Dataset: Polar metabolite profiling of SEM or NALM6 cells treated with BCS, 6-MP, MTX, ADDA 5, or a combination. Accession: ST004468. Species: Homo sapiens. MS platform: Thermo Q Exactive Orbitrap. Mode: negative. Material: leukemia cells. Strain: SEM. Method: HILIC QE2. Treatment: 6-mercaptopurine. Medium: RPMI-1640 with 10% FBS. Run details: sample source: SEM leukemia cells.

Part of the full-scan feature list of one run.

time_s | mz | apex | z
624 | 382.063 | 3.0e5 | -
624 | 299.039 | 2.5e5 | -
624 | 174.014 | 2.3e5 | -
624 | 258.062 | 2.2e5 | -
624 | 461.024 | 2.1e5 | -
624 | 406.993 | 1.9e5 | -
624 | 173.027 | 1.8e5 | -
624 | 342.076 | 1.7e5 | -
624 | 375.069 | 1.7e5 | -
624 | 600.074 | 1.5e5 | -
624 | 240.052 | 1.5e5 | -
624 | 430.045 | 1.5e5 | -
624 | 583.061 | 1.4e5 | -
624 | 349.089 | 1.3e5 | -
624 | 248.041 | 1.3e5 | -
624 | 521.993 | 1.3e5 | -
624 | 125.026 | 1.2e5 | -
625 | 443.014 | 1.1e6 | -
625 | 635.043 | 3.7e5 | -
625 | 384.050 | 1.5e6 | 1
625 | 217.017 | 5.3e5 | -
625 | 361.040 | 3.5e5 | -
625 | 191.007 | 2.6e5 | -
625 | 539.001 | 2.1e5 | -
625 | 367.071 | 2.1e5 | -
625 | 619.083 | 1.7e5 | -
625 | 338.976 | 1.6e5 | -
625 | 576.107 | 1.4e5 | -
625 | 598.088 | 1.4e5 | -
625 | 255.062 | 1.3e5 | -
626 | 227.961 | 9.2e5 | -
627 | 183.972 | 1.8e6 | -
627 | 427.959 | 1.3e6 | -
627 | 411.048 | 1.0e6 | -
627 | 382.966 | 5.4e5 | -
627 | 504.009 | 3.7e5 | 1
627 | 87.012 | 3.3e5 | -
627 | 155.001 | 3.2e5 | -
627 | 234.062 | 3.0e5 | -
627 | 205.000 | 2.4e5 | -
627 | 185.987 | 2.1e5 | -
627 | 580.078 | 1.8e5 | -
627 | 181.063 | 1.7e5 | -
627 | 429.953 | 1.6e5 | -
627 | 423.079 | 1.6e5 | -
627 | 111.014 | 1.4e5 | -
627 | 531.084 | 1.2e5 | -
628 | 366.068 | 1.2e6 | -
628 | 294.083 | 1.6e6 | -
628 | 465.089 | 4.4e5 | 1
628 | 151.052 | 2.8e5 | -
628 | 558.097 | 2.2e5 | -
628 | 318.047 | 1.8e5 | -
628 | 193.063 | 1.7e5 | -
628 | 176.057 | 1.6e5 | -
628 | 129.031 | 1.5e5 | -
628 | 292.087 | 1.4e5 | -
630 | 127.005 | 1.3e6 | -
630 | 368.009 | 6.2e5 | -
630 | 289.068 | 2.8e5 | -
630 | 204.052 | 1.9e5 | -
630 | 122.026 | 1.8e5 | -
630 | 615.017 | 1.6e5 | 1
630 | 163.052 | 1.5e5 | -
630 | 439.035 | 1.3e5 | -
631 | 417.053 | 7.4e5 | 1
631 | 216.052 | 3.2e5 | -
631 | 295.087 | 2.1e5 | -
631 | 251.041 | 2.1e5 | -
631 | 295.031 | 1.7e5 | -
631 | 633.027 | 1.4e5 | -
632 | 424.042 | 2.1e6 | -
632 | 422.989 | 2.3e5 | -
633 | 399.042 | 9.8e5 | 1
633 | 440.998 | 6.8e5 | 1
633 | 170.047 | 6.0e5 | -
633 | 72.993 | 5.6e5 | -
633 | 233.012 | 3.4e5 | -
633 | 421.024 | 3.3e5 | -
633 | 520.004 | 3.2e5 | 1
633 | 75.006 | 2.6e5 | -
633 | 77.013 | 2.0e5 | -
633 | 304.982 | 1.3e5 | -
634 | 518.975 | 2.1e5 | -
634 | 201.005 | 9.5e5 | -
634 | 184.026 | 9.0e5 | -
634 | 76.012 | 7.0e5 | -
634 | 119.000 | 5.9e5 | -
634 | 416.040 | 5.4e5 | -
634 | 140.037 | 4.7e5 | -
634 | 189.022 | 4.0e5 | -
634 | 325.078 | 2.8e5 | -
634 | 116.037 | 1.8e5 | -
634 | 75.026 | 1.6e5 | -
634 | 242.031 | 1.5e5 | -
634 | 128.982 | 1.3e5 | -
635 | 459.001 | 4.0e5 | 1
635 | 166.016 | 3.7e5 | -
635 | 74.991 | 1.7e5 | -
635 | 185.007 | 1.3e5 | -
